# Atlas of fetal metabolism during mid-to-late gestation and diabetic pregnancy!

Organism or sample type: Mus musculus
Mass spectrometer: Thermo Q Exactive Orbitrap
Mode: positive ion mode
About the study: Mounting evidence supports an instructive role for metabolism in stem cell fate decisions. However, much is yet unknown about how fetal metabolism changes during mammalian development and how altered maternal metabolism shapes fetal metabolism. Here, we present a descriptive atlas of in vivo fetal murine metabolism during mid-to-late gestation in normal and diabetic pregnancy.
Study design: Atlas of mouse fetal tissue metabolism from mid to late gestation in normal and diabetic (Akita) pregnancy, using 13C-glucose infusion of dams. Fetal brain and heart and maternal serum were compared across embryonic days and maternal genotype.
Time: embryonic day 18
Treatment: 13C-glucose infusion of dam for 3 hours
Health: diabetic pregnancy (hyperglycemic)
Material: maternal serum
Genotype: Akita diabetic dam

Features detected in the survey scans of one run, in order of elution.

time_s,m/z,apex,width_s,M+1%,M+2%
151,246.1691,2.3e5,52,-,-
151,154.0970,1.1e5,34,-,-
151,125.0707,7.1e4,125,-,-
154,150.0579,3.6e5,40,-,-
154,136.0389,1.9e5,34,-,-
154,130.0860,1.8e5,34,-,-
154,304.2987,1.4e5,46,-,-
154,175.0474,1.0e5,31,-,-
154,159.1124,9.0e4,62,-,-
154,153.0437,8.8e4,19,-,-
154,153.0147,7.7e4,38,-,-
154,169.0966,6.5e4,31,-,-
154,195.0645,6.4e4,18,-,-
154,275.1048,6.1e4,28,-,-
157,123.0699,1.3e5,28,-,-
157,282.3084,1.2e5,22,-,-
157,123.0413,1.0e5,15,-,-
157,400.2425,8.8e4,128,-,-
157,243.0966,8.6e4,34,-,-
157,282.2434,7.4e4,25,-,-
160,162.0578,2.3e5,52,-,-
160,434.3361,1.8e5,22,-,-
160,79.0216,1.5e5,234,-,-
160,123.0912,1.0e5,31,-,-
160,220.1359,8.5e4,53,-,-
160,123.0598,8.2e4,31,-,-
160,130.0649,7.8e4,57,-,-
160,177.0654,7.3e4,37,-,-
160,123.0587,7.0e4,31,-,-
160,269.0889,6.3e4,37,-,-
160,531.3634,5.4e4,19,-,-
160,181.0604,4.9e4,25,-,-
160,265.0786,4.6e4,19,-,-
160,214.1542,4.3e4,19,-,-
160,279.1219,3.6e4,19,-,-
163,154.0494,2.6e5,40,-,-
163,380.0854,9.1e4,50,-,-
163,153.1153,8.0e4,28,-,-
163,201.1017,7.2e4,38,-,-
163,153.0717,6.5e4,25,-,-
163,279.1331,6.0e4,53,-,-
163,147.0760,5.0e4,28,-,-
163,207.1233,3.1e4,159,-,-
166,116.0706,2.5e5,47,-,-
166,190.0858,1.8e5,44,-,-
166,206.0844,1.1e5,19,-,-
166,153.0859,9.5e4,22,-,-
166,212.1277,7.8e4,87,-,-
166,153.0588,5.2e4,29,-,-
166,136.0613,5.0e4,32,-,-
166,211.1434,4.3e4,60,-,-
166,183.1011,3.8e4,44,-,-
166,277.0632,3.5e4,38,-,-
166,203.1385,3.2e4,25,-,-
166,148.0964,3.1e4,63,-,-
169,309.3250,2.7e5,53,28,-
169,212.1022,1.3e5,35,-,-
169,139.0498,1.3e5,76,-,-
169,178.0527,1.1e5,76,-,-
169,234.1328,9.5e4,97,-,-
169,167.0732,5.4e4,28,-,-
169,350.1698,4.8e4,35,-,-
169,222.0790,4.6e4,54,-,-
169,115.0502,4.3e4,29,-,-
169,189.1230,3.3e4,47,-,-
169,205.0965,3.3e4,19,-,-
169,102.0914,3.2e4,135,-,-
172,148.1328,2.3e5,44,-,-
172,231.1331,2.0e5,56,-,-
172,146.0807,1.8e5,107,-,-
172,262.0231,1.2e5,47,-,-
172,297.1433,1.1e5,68,-,-
172,193.0942,6.6e4,56,-,-
172,189.0945,4.7e4,41,-,-
172,159.0911,4.1e4,38,-,-
172,170.9694,3.6e4,29,-,-
172,140.0702,3.4e4,54,-,-
172,174.0545,3.1e4,29,-,-
172,244.9967,3.0e4,19,-,-
172,244.1171,2.4e4,88,-,-
176,286.1023,3.0e5,41,13,-
176,142.0859,1.6e5,56,-,-
176,212.1010,1.5e5,54,-,-
176,109.0319,1.1e5,32,-,-
176,212.0838,5.2e4,22,-,-
176,240.1012,4.7e4,35,-,-
176,118.1226,4.2e4,35,-,-
176,122.0810,3.7e4,107,-,-
176,432.2361,3.3e4,110,-,-
176,178.0892,3.2e4,38,-,-
176,224.1849,2.9e4,119,-,-
176,308.0840,2.3e4,25,-,-
179,281.2942,2.8e5,47,-,-
179,168.0651,2.0e5,35,-,-
179,282.3309,1.1e5,28,-,-
179,128.0704,4.8e4,76,-,-
179,195.0762,4.6e4,35,-,-
179,229.0811,3.4e4,41,-,-
179,462.1488,2.2e4,19,-,-
179,224.0579,2.0e4,31,-,-
179,213.1590,1.9e4,54,-,-
182,169.0603,2.5e5,51,-,-
182,151.0611,2.1e5,44,-,-
182,283.1026,2.1e5,41,10,-
182,154.0605,1.1e5,51,-,-
182,168.1014,1.0e5,41,-,-
182,113.0710,5.5e4,38,-,-
182,212.0118,5.4e4,50,-,-
182,312.1289,3.6e4,41,-,-
182,150.0546,3.5e4,32,-,-
182,377.1441,2.8e4,38,-,-
182,296.1693,2.0e4,22,-,-
185,188.0701,1.2e5,41,-,-
185,282.2307,5.4e4,25,-,-
185,102.0551,4.0e4,44,-,-
185,246.0729,4.0e4,35,-,-
185,382.1992,2.0e4,16,-,-
188,223.1070,3.2e5,38,12,-
188,192.0649,1.8e5,51,14,-
188,309.1433,9.7e4,35,-,-
188,254.1014,7.5e4,51,-,-
188,282.1491,6.4e4,13,-,-
188,214.0467,5.4e4,32,-,-
188,219.0177,4.5e4,44,-,-
188,218.1208,4.3e4,57,-,-
188,229.1174,3.6e4,100,-,-
188,182.0808,3.2e4,51,-,-
188,209.0682,2.1e4,19,-,-
188,161.1361,1.9e4,29,-,-
188,163.0531,1.9e4,41,-,-
188,336.1542,1.6e4,13,-,-
192,228.0622,9.1e4,32,-,-
192,244.0362,5.1e4,25,-,-
192,251.1381,2.5e4,29,-,-
192,253.0921,2.4e4,45,-,-
192,247.1280,1.9e4,19,-,-
195,242.0990,1.6e5,35,-,-
195,134.0808,5.3e4,47,-,-
195,231.0832,5.0e4,32,-,-
195,215.1383,4.4e4,82,-,-
195,145.0967,3.1e4,67,-,-
195,327.1538,2.4e4,38,-,-
195,280.0838,2.0e4,35,-,-
198,217.1176,3.6e5,57,-,-
198,245.1487,9.6e4,103,-,-
198,212.0622,6.9e4,29,-,-
198,113.0346,6.2e4,48,-,-
198,160.0752,5.6e4,44,-,-
198,150.1121,5.4e4,51,-,-
198,268.1031,5.1e4,48,-,-
198,237.1225,4.3e4,44,-,-
198,234.1498,3.4e4,45,-,-
198,342.2009,3.2e4,82,-,-
198,177.1116,2.4e4,54,-,-
198,391.9591,1.6e4,25,-,-
201,176.0371,2.0e5,76,8,-
201,144.9817,5.9e4,128,-,-
201,134.0432,2.5e4,29,-,-
201,245.1123,2.5e4,38,-,-
201,197.1280,2.1e4,45,-,-
201,209.1015,1.8e4,19,-,-
204,258.1075,2.6e5,41,-,-
204,251.0765,1.4e5,32,-,-
204,124.0391,9.5e4,48,-,-
204,261.0279,4.3e4,44,-,-
204,230.1014,3.9e4,63,-,-
204,253.0243,3.4e4,22,-,-
204,197.0681,3.3e4,19,-,-
204,228.2678,3.2e4,54,-,-
204,273.9535,2.7e4,19,-,-
204,229.2349,2.5e4,38,-,-
204,323.1799,2.2e4,45,-,-
204,74.0605,2.2e4,64,-,-
204,220.0813,2.1e4,22,-,-
204,354.2835,1.8e4,35,-,-
204,244.1899,1.7e4,48,-,-
204,145.0491,1.7e4,29,-,-
204,134.1013,1.7e4,16,-,-
204,313.9821,1.6e4,16,-,-
204,186.1063,1.6e4,35,-,-
204,262.1923,1.6e4,25,-,-
207,173.0916,3.0e5,54,9,-
207,248.0691,1.3e5,22,-,-
207,151.0862,1.1e5,25,-,-
207,256.1646,1.0e5,113,-,-
207,257.9797,9.1e4,28,-,-
207,156.0415,6.6e4,22,-,-
207,226.1276,5.7e4,51,-,-
207,136.0753,4.5e4,54,-,-
207,231.0427,3.9e4,29,-,-
207,267.0965,3.4e4,38,-,-
207,146.9798,3.1e4,103,-,-
207,253.2629,2.5e4,51,-,-
207,199.1687,2.3e4,70,-,-
207,122.0269,2.1e4,35,-,-
207,340.1015,2.0e4,19,-,-
207,293.0966,1.7e4,16,-,-
207,273.1434,1.7e4,25,-,-
207,227.2111,1.6e4,22,-,-
211,242.1128,1.1e5,44,-,-
211,257.1121,9.3e4,48,-,-
211,431.0955,4.7e4,63,-,-
211,217.0813,4.4e4,85,-,-
211,134.0765,2.4e4,13,-,-
214,271.0912,7.0e4,41,-,-
214,213.0516,4.8e4,35,-,-
214,218.1017,4.1e4,63,-,-
214,135.0752,2.7e4,32,-,-
214,259.1109,2.7e4,35,-,-
214,162.0544,2.3e4,47,-,-
214,255.1217,1.7e4,41,-,-
217,210.1329,1.4e5,44,-,-
217,256.1476,1.4e5,41,-,-
217,221.1479,1.1e5,50,-,-
217,139.0419,7.2e4,35,-,-
217,174.0755,6.8e4,97,-,-
217,276.1947,6.7e4,110,-,-
217,90.0552,6.2e4,50,-,-
217,330.1442,5.2e4,50,-,-
217,227.1016,4.4e4,91,-,-
217,192.0859,3.4e4,50,-,-
217,172.0792,2.0e4,32,-,-
217,160.0600,1.5e4,22,-,-
220,176.0912,1.9e5,82,-,-
220,176.0699,1.5e5,38,-,-
220,329.1411,1.1e5,53,-,-
220,186.0754,9.7e4,72,18,-
220,371.1574,7.0e4,38,-,-
220,190.0139,6.6e4,44,-,-
220,126.0660,5.7e4,50,-,-
220,185.0586,5.6e4,29,-,-
220,136.0614,5.6e4,41,-,-
220,114.0487,4.4e4,19,-,-
220,182.0475,2.6e4,38,-,-
220,293.2574,2.5e4,22,-,-
223,258.1689,2.9e5,32,15,-
223,168.0319,2.3e5,38,-,-
223,395.3364,1.1e5,29,27,-
223,114.0581,6.4e4,25,-,-
223,253.1373,5.1e4,41,-,-
223,114.0740,4.9e4,22,-,-
223,134.0719,3.9e4,41,-,-
223,114.0726,3.8e4,29,-,-
223,331.1477,3.7e4,59,-,-
223,389.1690,3.6e4,32,-,-
223,101.0711,3.3e4,113,-,-
223,126.0217,3.0e4,32,-,-
223,212.0728,2.9e4,26,-,-
223,310.1270,2.2e4,44,-,-
223,189.1480,2.0e4,41,-,-
223,305.1695,1.9e4,38,-,-
227,114.0980,2.1e5,34,-,-
227,171.0758,1.8e5,53,-,-
227,114.0613,1.3e5,25,-,-
227,136.0478,7.7e4,34,-,-
227,103.0539,6.2e4,16,-,-
227,115.0864,6.0e4,25,-,-
227,333.1755,4.5e4,22,-,-
227,114.0603,4.3e4,19,-,-
227,203.1019,4.2e4,79,-,-
227,401.1004,2.9e4,37,-,-
230,227.1241,3.5e5,29,7,-
230,121.0839,3.3e5,16,-,-
230,325.1525,2.6e5,31,14,-
230,115.0631,2.2e5,37,-,-
230,146.1171,9.6e4,47,-,-
230,149.0803,7.6e4,37,-,-
230,212.1025,6.8e4,47,-,-
230,95.0605,4.5e4,53,-,-
230,288.1541,4.5e4,41,-,-
230,352.1964,3.9e4,31,-,-
230,241.0420,3.3e4,38,-,-
230,234.9818,3.1e4,23,-,-
230,282.3305,3.0e4,29,-,-
230,113.0597,2.7e4,44,-,-
230,177.0946,2.2e4,54,-,-
230,170.0919,2.2e4,19,-,-
230,236.1119,1.9e4,57,-,-
233,143.1174,3.3e5,16,-,-
233,220.1445,2.5e5,53,-,-
233,114.0800,2.3e5,25,-,-
233,114.0538,2.2e5,41,-,-
233,114.0620,1.3e5,40,-,-
233,114.0695,1.1e5,34,-,-
233,276.1795,8.1e4,59,-,-
233,212.0109,7.9e4,53,-,-
233,544.1726,7.3e4,25,29,-
233,339.1395,6.7e4,25,-,-
233,355.0917,5.9e4,31,-,-
233,141.0844,5.5e4,22,-,-
233,141.0207,5.3e4,40,-,-
233,120.0452,4.6e4,37,-,-
233,158.1386,4.4e4,43,-,-
233,158.0639,4.3e4,37,-,-
233,192.1047,4.3e4,38,-,-
233,156.0649,4.1e4,44,-,-
233,142.0627,3.5e4,34,-,-
233,237.0862,3.5e4,25,-,-
233,401.0763,3.3e4,26,-,-
233,158.1237,3.3e4,19,-,-
233,158.1695,3.2e4,31,-,-
233,165.1131,3.1e4,104,-,-
233,258.1327,3.0e4,47,-,-
233,181.0853,2.9e4,53,-,-
233,189.1130,2.7e4,82,-,-
233,152.0562,2.5e4,31,-,-
233,158.1103,2.5e4,28,-,-
233,180.1013,2.3e4,76,-,-
233,318.1897,2.1e4,38,-,-
233,198.0425,2.1e4,19,-,-
236,166.0303,3.5e5,16,9,-
236,181.0522,3.0e5,37,7,-
236,166.1442,2.7e5,16,-,-
236,241.1536,2.0e5,158,-,-
236,114.0347,1.9e5,19,-,-
236,114.0994,1.5e5,19,-,-
236,212.1291,1.2e5,47,-,-
236,200.2365,1.1e5,37,-,-
236,120.0652,8.6e4,37,-,-
236,259.0525,8.3e4,50,-,-
236,166.0992,7.6e4,16,-,-
236,213.1340,7.3e4,37,-,-
236,212.0139,6.6e4,97,-,-
236,166.0971,6.3e4,25,-,-
236,120.1153,4.2e4,37,-,-
236,120.0762,3.1e4,15,-,-
236,211.9955,3.0e4,47,-,-
236,526.2160,2.8e4,22,-,-
236,196.1270,2.5e4,15,-,-
236,279.1439,2.4e4,22,-,-
236,369.1641,2.0e4,25,-,-
236,175.0787,2.0e4,32,-,-
236,365.2054,1.9e4,41,-,-
239,328.1376,3.6e5,53,-,-
239,300.1735,2.9e5,37,-,-
239,298.1133,2.8e5,37,13,-
239,211.1273,2.3e5,34,-,-
239,276.1429,1.8e5,34,18,-
239,103.0543,1.6e5,24,-,-
239,404.2164,1.6e5,31,28,-
239,149.0593,1.3e5,31,-,-
239,447.3564,1.2e5,34,28,-
239,188.0673,1.2e5,40,-,-
239,300.1193,1.1e5,59,-,-
239,334.1576,1.1e5,53,-,-
239,148.1327,1.1e5,22,-,-
239,297.1634,9.3e4,37,-,-
239,138.0545,8.4e4,44,-,-
239,118.0650,7.8e4,31,-,-
239,333.1099,7.4e4,25,-,-
239,199.1559,7.4e4,31,-,-
239,210.0495,6.0e4,34,-,-
239,213.0936,5.8e4,107,-,-
239,245.0759,5.7e4,24,-,-
239,114.0828,5.7e4,40,-,-
239,425.2241,5.6e4,25,-,-
239,141.0467,5.6e4,38,-,-
239,158.0954,5.3e4,34,-,-
239,472.1796,4.7e4,25,-,-
239,385.1949,4.2e4,28,-,-
239,299.1700,4.1e4,40,-,-
239,336.1906,4.0e4,40,-,-
239,107.0491,3.6e4,28,-,-
239,77.0383,3.6e4,22,-,-
239,282.1629,3.5e4,22,-,-
239,195.0873,3.5e4,59,-,-
239,184.1172,3.1e4,24,-,-
239,392.1796,3.1e4,25,-,-
239,91.0538,3.0e4,40,-,-
239,141.0224,2.8e4,34,-,-
239,652.3731,2.7e4,29,-,-
239,163.0420,2.4e4,22,-,-
239,324.1275,2.4e4,22,-,-
239,100.1123,2.1e4,76,-,-
239,354.2836,1.9e4,46,-,-
242,166.1418,3.7e5,28,10,-
242,166.0930,3.1e5,28,-,-
242,166.0609,3.0e5,25,14,9
242,166.0915,1.9e5,22,-,-
242,419.2039,1.6e5,31,32,-
242,167.0829,1.6e5,28,-,-
242,119.0700,1.5e5,9,-,-
242,166.0569,1.3e5,21,-,-
242,346.1303,1.0e5,25,-,-
242,131.0489,9.2e4,31,-,-
242,212.1049,7.4e4,31,-,-
242,212.1741,7.0e4,41,-,-
242,114.0497,6.3e4,28,-,-
242,406.1319,4.5e4,12,-,-
242,228.1222,4.3e4,110,-,-
242,183.0679,4.2e4,28,-,-
242,244.0625,3.9e4,28,-,-
242,120.0847,3.6e4,31,-,-
242,227.1381,3.5e4,59,-,-
242,207.1122,3.5e4,19,-,-
242,141.0711,3.4e4,19,-,-
242,505.2403,3.2e4,19,-,-
242,269.1484,2.8e4,22,-,-
242,498.1878,2.5e4,16,-,-
242,314.1584,2.3e4,22,-,-
